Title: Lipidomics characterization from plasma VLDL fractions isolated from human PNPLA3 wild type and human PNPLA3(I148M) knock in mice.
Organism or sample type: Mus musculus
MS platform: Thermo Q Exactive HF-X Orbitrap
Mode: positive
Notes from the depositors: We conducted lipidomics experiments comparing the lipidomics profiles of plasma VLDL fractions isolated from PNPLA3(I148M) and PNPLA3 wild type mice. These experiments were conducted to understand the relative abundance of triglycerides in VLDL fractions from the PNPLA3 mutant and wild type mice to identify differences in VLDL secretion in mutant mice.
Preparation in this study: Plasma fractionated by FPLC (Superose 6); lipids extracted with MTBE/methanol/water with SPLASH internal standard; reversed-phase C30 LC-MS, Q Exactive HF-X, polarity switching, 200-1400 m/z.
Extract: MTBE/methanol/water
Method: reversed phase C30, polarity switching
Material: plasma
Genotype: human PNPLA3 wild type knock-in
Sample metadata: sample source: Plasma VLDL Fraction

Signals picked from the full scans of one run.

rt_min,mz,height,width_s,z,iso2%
20.18,268.140,1.7e5,7,-,-
20.20,889.762,1.9e5,5,1,-
20.20,279.144,1.3e5,10,-,-
20.20,337.160,1.2e5,11,-,-
20.21,823.679,4.5e5,9,1,-
20.21,320.256,1.8e5,21,-,-
20.21,257.161,1.7e5,20,-,-
20.21,857.743,1.6e5,8,-,-
20.21,261.196,1.5e5,15,-,-
20.21,420.332,1.5e5,14,-,-
20.21,277.202,1.5e5,6,-,-
20.21,271.176,1.5e5,27,-,-
20.22,906.756,6.0e5,6,1,33
20.22,932.771,6.0e5,6,1,-
20.22,469.393,2.1e5,425,-,-
20.22,877.783,2.0e5,4,-,-
20.22,333.239,1.3e5,11,-,-
20.24,295.213,1.8e5,186,-,-
20.24,457.277,1.6e5,7,-,-
20.25,344.176,3.5e5,240,-,-
20.25,240.190,1.5e5,10,-,-
20.25,325.260,1.4e5,12,-,-
20.27,210.179,2.3e5,317,-,-
20.27,309.203,1.8e5,7,-,-
20.27,483.272,1.6e5,10,-,-
20.29,213.171,2.0e5,16,-,-
20.29,477.478,1.6e5,7,-,-
20.30,915.777,6.0e5,15,-,-
20.30,265.239,2.8e5,77,-,-
20.30,661.661,2.1e5,40,-,-
20.30,928.735,2.0e5,9,-,-
20.30,942.704,1.9e5,11,-,-
20.30,230.188,1.7e5,11,-,-
20.32,993.815,4.0e5,12,-,-
20.32,392.313,3.4e5,129,-,-
20.32,880.718,2.8e5,5,1,-
20.32,343.224,2.2e5,81,-,-
20.32,408.332,1.9e5,5,-,-
20.32,876.760,1.7e5,7,-,-
20.32,297.167,1.5e5,19,-,-
20.33,891.685,3.8e5,12,1,-
20.33,265.091,2.6e5,122,-,-
20.33,991.716,2.5e5,5,1,-
20.33,665.599,2.4e5,28,-,-
20.33,269.160,2.3e5,41,-,-
20.33,369.350,2.1e5,9,-,-
20.33,791.690,1.8e5,9,-,-
20.33,915.685,1.8e5,8,-,-
20.35,1015.811,4.7e5,6,1,-
20.35,938.800,2.5e5,16,-,-
20.35,313.162,2.0e5,120,-,-
20.35,814.715,1.7e5,14,-,-
20.35,283.187,1.6e5,13,-,-
20.36,287.147,1.9e5,234,-,-
20.37,510.404,2.2e5,38,-,-
20.37,686.440,1.5e5,3,-,-
20.39,917.700,5.6e5,7,1,-
20.39,619.596,3.0e5,36,-,-
20.39,211.181,2.9e5,65,-,-
20.39,224.188,2.5e5,10,-,-
20.39,321.264,1.9e5,13,-,-
20.39,224.194,1.9e5,10,-,-
20.39,766.720,1.9e5,14,-,-
20.39,617.635,1.8e5,12,-,-
20.39,743.678,1.6e5,8,-,-
20.39,291.254,1.6e5,27,-,-
20.39,230.248,1.4e5,7,-,-
20.39,240.153,1.4e5,13,-,-
20.40,916.780,2.9e5,13,-,-
20.40,388.254,2.7e5,28,-,-
20.40,221.101,1.9e5,16,-,-
20.40,239.080,1.9e5,169,-,-
20.40,770.690,1.8e5,6,-,-
20.42,882.755,5.7e5,12,1,-
20.42,241.096,2.9e5,125,-,-
20.42,248.045,2.8e5,161,-,-
20.42,939.813,2.3e5,7,-,-
20.42,851.703,1.8e5,15,-,-
20.42,245.137,1.7e5,4,-,-
20.42,282.117,1.6e5,15,-,-
20.42,265.003,1.5e5,7,-,-
20.43,385.293,2.2e5,5,-,-
20.43,952.798,1.7e5,7,-,-
20.46,438.227,2.0e5,20,-,-
20.48,251.150,4.3e5,346,-,-
20.48,1022.820,4.0e5,4,-,-
20.48,1002.815,3.1e5,4,-,-
20.48,748.525,3.0e5,60,-,-
20.48,373.183,2.2e5,7,-,-
20.48,251.125,1.9e5,16,-,-
20.48,309.203,1.7e5,10,-,-
20.48,432.238,1.5e5,8,-,-
20.49,751.518,6.5e5,185,-,-
20.49,236.691,5.7e5,5,-,-
20.49,967.717,5.1e5,6,1,-
20.49,1013.830,4.9e5,5,1,66
20.49,236.699,4.4e5,4,-,-
20.49,700.607,3.9e5,116,-,-
20.49,317.157,3.8e5,82,-,-
20.49,236.942,3.5e5,4,-,-
20.49,270.243,3.1e5,84,-,-
20.49,236.949,2.9e5,4,-,-
20.49,319.284,2.8e5,40,-,-
20.49,937.799,2.5e5,19,-,-
20.49,272.970,2.4e5,51,-,-
20.49,219.086,2.4e5,20,-,-
20.49,341.157,2.4e5,6,-,-
20.49,1103.898,2.3e5,4,-,-
20.49,335.219,2.2e5,12,-,-
20.49,217.690,2.1e5,4,-,-
20.49,701.656,2.0e5,7,-,-
20.49,313.996,2.0e5,127,-,-
20.49,542.427,2.0e5,186,-,-
20.49,837.591,2.0e5,13,-,-
20.49,365.192,1.8e5,18,-,-
20.49,408.332,1.7e5,16,-,-
20.49,420.332,1.7e5,11,-,-
20.49,343.154,1.6e5,12,-,-
20.49,419.315,1.4e5,5,-,-
20.49,265.133,1.4e5,11,-,-
20.51,976.799,3.7e5,6,1,-
20.51,1000.817,3.1e5,4,-,-
20.51,224.786,3.0e5,17,-,-
20.51,931.918,3.0e5,7,1,-
20.51,962.816,3.0e5,4,-,-
20.51,265.166,2.9e5,47,-,-
20.51,913.798,2.8e5,4,-,-
20.51,231.135,2.3e5,42,-,-
20.51,205.075,2.2e5,47,-,-
20.51,217.684,2.1e5,5,-,-
20.51,725.688,2.0e5,69,-,-
20.51,268.140,2.0e5,25,-,-
20.51,283.213,1.9e5,142,-,-
20.51,214.119,1.4e5,10,-,-
20.52,969.918,6.3e5,6,-,-
20.52,230.195,5.6e5,5,-,-
20.52,230.438,4.7e5,5,-,-
20.52,987.812,4.6e5,6,-,-
20.52,230.445,3.5e5,5,-,-
20.52,935.790,2.0e5,6,-,-
20.52,286.238,2.0e5,19,-,-
20.54,968.915,6.3e5,6,-,-
20.54,1077.881,4.3e5,5,1,-
20.54,806.724,3.3e5,16,1,-
20.54,684.612,3.3e5,53,-,-
20.54,951.887,3.2e5,5,-,-
20.54,575.503,2.8e5,4,-,-
20.54,226.130,2.3e5,39,-,-
20.54,1039.770,2.0e5,4,-,-
20.54,591.565,1.7e5,11,-,-
20.54,1043.841,1.6e5,6,-,-
20.55,241.166,4.2e5,164,-,-
20.55,973.866,3.2e5,8,1,-
20.55,212.159,3.0e5,25,-,-
20.55,518.260,1.7e5,10,-,-
20.55,239.080,1.7e5,11,-,-
20.57,875.756,2.5e5,26,-,-
20.57,232.155,2.2e5,220,-,-
20.57,229.191,1.5e5,8,-,-
20.58,268.176,2.2e5,8,-,-
20.58,323.183,1.4e5,8,-,-
20.60,863.711,4.5e5,6,-,-
20.60,889.726,3.3e5,5,1,-
20.60,929.794,2.1e5,4,-,-
20.60,266.173,2.1e5,8,-,-
20.60,814.716,1.9e5,9,-,-
20.60,255.145,1.9e5,176,-,-
20.60,283.187,1.8e5,11,-,-
20.60,437.194,1.6e5,10,-,-
20.60,406.293,1.5e5,11,-,-
20.61,376.319,4.4e5,196,-,-
20.61,270.142,1.9e5,13,-,-
20.61,978.760,1.6e5,5,-,-
20.63,760.668,4.4e5,55,-,-
20.63,849.695,3.0e5,4,-,-
20.63,989.863,2.3e5,4,-,-
20.63,385.292,2.2e5,8,-,-
20.63,221.101,2.1e5,4,-,-
20.63,726.611,2.0e5,5,-,-
20.63,267.157,1.6e5,7,-,-
20.64,219.145,2.4e5,14,-,-
20.64,231.120,1.7e5,7,-,-
20.65,356.285,1.9e5,4,-,-
20.65,214.180,1.6e5,4,-,-
20.67,943.717,6.1e5,7,1,-
20.67,227.100,3.6e5,94,-,-
20.67,350.298,3.1e5,133,-,-
20.67,739.574,3.1e5,11,-,-
20.67,990.827,2.8e5,4,-,-
20.67,978.815,2.3e5,6,-,-
20.67,293.172,2.1e5,10,-,-
20.67,325.198,2.0e5,9,-,-
20.67,230.949,1.9e5,4,-,-
20.67,339.178,1.8e5,10,-,-
20.67,457.277,1.6e5,10,-,-
20.68,230.691,4.3e5,7,-,-
20.68,230.698,3.1e5,9,-,-
20.68,230.942,3.1e5,6,-,-
20.68,255.075,2.9e5,102,-,-
20.68,837.592,2.5e5,8,-,-
20.68,617.635,2.3e5,16,-,-
20.68,340.332,2.1e5,12,-,-
20.68,571.461,2.0e5,17,-,-
20.68,240.145,2.0e5,96,-,-
20.68,248.124,1.9e5,16,-,-
20.68,765.720,1.9e5,6,-,-
20.68,287.147,1.8e5,8,-,-
20.68,280.176,1.7e5,11,-,-
20.70,917.701,6.3e5,7,1,-
20.70,224.188,5.0e5,6,-,-
20.70,224.195,4.2e5,7,-,-
20.70,224.439,3.4e5,5,-,-
20.70,968.879,2.2e5,11,-,-
20.70,224.445,2.2e5,5,-,-
20.70,266.197,2.1e5,21,-,-
20.70,281.159,2.1e5,4,-,-
20.70,217.120,2.0e5,6,-,-
20.70,309.203,1.6e5,9,-,-
20.70,213.171,1.6e5,11,-,-
20.71,310.235,5.5e5,134,-,-
20.71,1020.843,3.2e5,7,-,-
20.71,290.234,3.1e5,80,-,-
20.71,279.093,2.8e5,61,-,-
20.71,237.133,2.6e5,163,-,-
20.71,979.814,2.4e5,6,-,-
20.71,647.627,2.3e5,22,-,-
20.71,293.270,2.2e5,195,-,-
20.71,1053.881,2.0e5,6,-,-
20.71,279.144,2.0e5,27,-,-
20.71,244.141,1.9e5,4,-,-
20.71,373.183,1.9e5,13,-,-
20.71,202.144,1.9e5,12,-,-
20.71,483.272,1.8e5,14,-,-
20.73,269.172,3.1e5,17,-,-
20.73,268.102,2.1e5,109,-,-
20.73,937.800,2.0e5,9,-,-
20.73,384.347,1.9e5,23,-,-
20.74,390.298,2.3e5,101,-,-
20.74,438.227,2.1e5,8,-,-
20.74,313.996,1.9e5,7,-,-
20.76,345.188,2.3e5,124,-,-
20.76,249.155,1.9e5,15,-,-
20.77,213.160,4.6e5,124,-,-
20.77,914.804,4.2e5,5,-,-
20.77,259.140,4.1e5,47,-,-
20.77,297.122,3.5e5,218,-,-
20.77,338.217,2.4e5,25,-,-
20.77,265.202,2.3e5,101,-,-
20.77,637.625,2.2e5,25,-,-
20.77,323.145,1.9e5,141,-,-
20.79,867.685,6.1e5,4,1,-
20.79,211.684,5.3e5,6,-,-
20.79,889.799,4.7e5,5,-,-
20.79,573.488,3.9e5,7,-,-
20.79,211.690,3.9e5,6,-,-
20.79,759.673,3.6e5,48,-,-
20.79,211.935,3.2e5,5,-,-
20.79,996.801,3.2e5,4,1,-
20.79,549.487,3.1e5,5,-,-
20.79,248.135,3.0e5,83,-,-
20.79,936.794,3.0e5,10,-,-
20.79,746.661,2.6e5,72,-,-
20.79,294.939,2.2e5,7,-,-
20.79,903.785,2.1e5,6,-,-
20.79,542.427,2.1e5,14,-,-
20.80,738.605,5.6e5,6,1,-
20.80,891.776,5.5e5,6,-,-
20.80,369.351,4.5e5,14,-,-
20.80,207.124,3.7e5,395,-,-
20.80,960.801,3.5e5,7,-,-
20.80,333.188,3.2e5,155,-,-
20.80,279.106,2.8e5,134,-,-
20.80,739.573,2.6e5,23,-,-
20.80,455.377,2.4e5,117,-,-
20.80,266.147,2.3e5,26,-,-
20.80,888.802,1.9e5,4,-,-
20.80,453.325,1.9e5,4,-,-
20.82,277.141,2.9e5,118,-,-
20.82,510.405,2.3e5,16,-,-
20.83,601.519,6.3e5,6,-,-
20.83,1055.895,5.9e5,5,-,-
20.83,251.187,4.5e5,307,-,-
20.83,393.320,4.4e5,27,-,-
20.83,665.599,3.4e5,8,-,-
20.83,276.119,2.9e5,9,-,-
20.83,309.130,2.7e5,47,-,-
20.84,224.949,6.4e5,7,-,-
20.84,954.815,5.1e5,9,1,-
20.84,229.155,4.1e5,137,-,-
20.84,277.128,4.0e5,31,-,-
20.84,953.821,3.9e5,8,-,-
20.84,281.122,3.6e5,36,-,-
20.84,210.160,3.2e5,11,-,-
20.84,1071.940,2.9e5,14,-,-
20.84,227.187,2.8e5,417,-,-
20.84,227.212,2.8e5,48,-,-
20.84,226.099,2.8e5,117,-,-
20.84,265.091,2.6e5,22,-,-
20.86,255.182,4.4e5,20,-,-
20.86,283.176,4.1e5,25,-,-
20.86,213.098,3.7e5,318,-,-
20.86,243.145,3.7e5,140,-,-
20.86,235.155,3.6e5,6,-,-
20.86,229.166,3.4e5,84,-,-
20.86,686.658,3.3e5,17,-,-
20.86,201.160,3.2e5,36,-,-
20.86,224.176,3.2e5,148,-,-
20.86,295.249,2.6e5,32,-,-
20.86,219.086,2.4e5,5,-,-
20.86,202.138,2.2e5,19,-,-
20.86,307.249,2.2e5,9,-,-
20.86,280.176,2.1e5,8,-,-
20.87,991.769,4.9e5,6,1,84
20.87,319.173,4.4e5,310,-,-
20.87,920.770,3.9e5,6,-,-
20.87,260.135,3.3e5,56,-,-
20.87,533.540,2.0e5,9,-,-
20.89,679.635,3.7e5,28,-,-
20.89,253.202,3.6e5,239,-,-
20.89,244.166,3.6e5,109,-,-
20.89,231.135,3.1e5,7,-,-
20.89,263.149,2.0e5,15,-,-
20.89,268.176,2.0e5,15,-,-
20.89,207.149,1.8e5,9,-,-
20.90,425.366,3.1e5,47,-,-
20.90,1001.834,2.9e5,13,-,-
20.92,306.272,4.1e5,39,-,-
20.92,589.603,3.5e5,17,-,-
20.92,265.239,2.9e5,9,-,-
20.92,315.178,2.8e5,16,-,-
20.92,443.335,2.5e5,16,-,-
20.92,421.351,2.2e5,7,-,-
20.93,254.125,3.2e5,16,-,-
20.93,510.405,3.1e5,17,-,-
20.93,339.139,3.0e5,49,-,-
20.93,271.227,3.0e5,221,-,-
20.93,217.120,2.0e5,12,-,-
20.93,261.196,1.9e5,6,-,-
20.95,815.784,5.2e5,5,-,-
20.95,989.828,3.2e5,3,-,-
20.95,237.196,2.5e5,5,-,-
20.95,725.688,2.1e5,13,-,-
20.95,254.161,2.0e5,8,-,-
20.95,243.157,1.9e5,15,-,-
20.95,341.193,1.8e5,6,-,-
20.95,751.633,1.6e5,8,-,-
20.96,943.721,6.4e5,5,1,-
20.96,230.942,4.9e5,5,-,-
20.96,230.699,4.9e5,7,-,-
20.96,990.829,3.8e5,4,1,-
20.96,230.949,3.7e5,5,-,-
20.96,577.517,3.3e5,6,-,-
20.96,978.818,3.1e5,5,-,-
20.96,717.614,2.3e5,17,-,-
20.96,584.473,2.2e5,14,-,-
20.96,240.171,2.1e5,10,-,-
20.96,266.147,2.1e5,11,-,-
20.96,288.253,1.9e5,11,-,-
20.97,350.266,3.2e5,16,-,-
20.97,986.891,2.9e5,12,-,-
20.97,964.827,2.6e5,4,-,-
20.99,406.329,3.9e5,18,-,-
20.99,917.794,3.2e5,4,-,-
20.99,705.586,3.1e5,12,-,-
20.99,816.787,2.6e5,5,-,-
20.99,283.213,2.4e5,12,-,-
20.99,325.198,2.0e5,9,-,-
20.99,938.812,1.8e5,6,-,-
21.00,714.604,5.1e5,6,-,-
21.00,958.827,3.0e5,10,-,-
21.00,1000.833,2.7e5,7,-,-
21.00,979.772,2.4e5,5,1,-
21.00,689.693,2.2e5,5,-,-
21.00,313.117,2.0e5,12,-,-
21.00,438.228,1.7e5,8,-,-
21.00,231.120,1.6e5,11,-,-
21.00,277.202,1.4e5,6,-,-
21.02,931.810,5.0e5,7,1,-
21.02,237.096,4.0e5,156,-,-
21.02,341.266,3.2e5,14,-,-
21.02,551.241,2.5e5,11,-,-
21.02,244.140,2.3e5,11,-,-
21.02,266.173,2.3e5,10,-,-
21.02,384.347,2.1e5,13,-,-
21.02,297.167,1.9e5,12,-,-
21.02,814.714,1.7e5,8,-,-
21.03,665.600,1.9e5,10,-,-
21.05,413.266,4.5e5,16,-,-
21.05,283.187,1.9e5,10,-,-
21.06,839.711,5.3e5,5,1,-
21.06,705.639,5.2e5,158,-,-
21.06,254.094,4.5e5,157,-,-
21.06,722.589,4.1e5,19,-,-
21.06,213.110,3.6e5,18,-,-
21.06,517.257,3.4e5,17,-,-
21.06,223.117,3.4e5,305,-,-
21.06,685.436,3.4e5,10,-,-
21.06,956.775,3.1e5,8,-,-
21.06,299.110,3.1e5,14,-,-
21.06,255.085,2.6e5,13,-,-
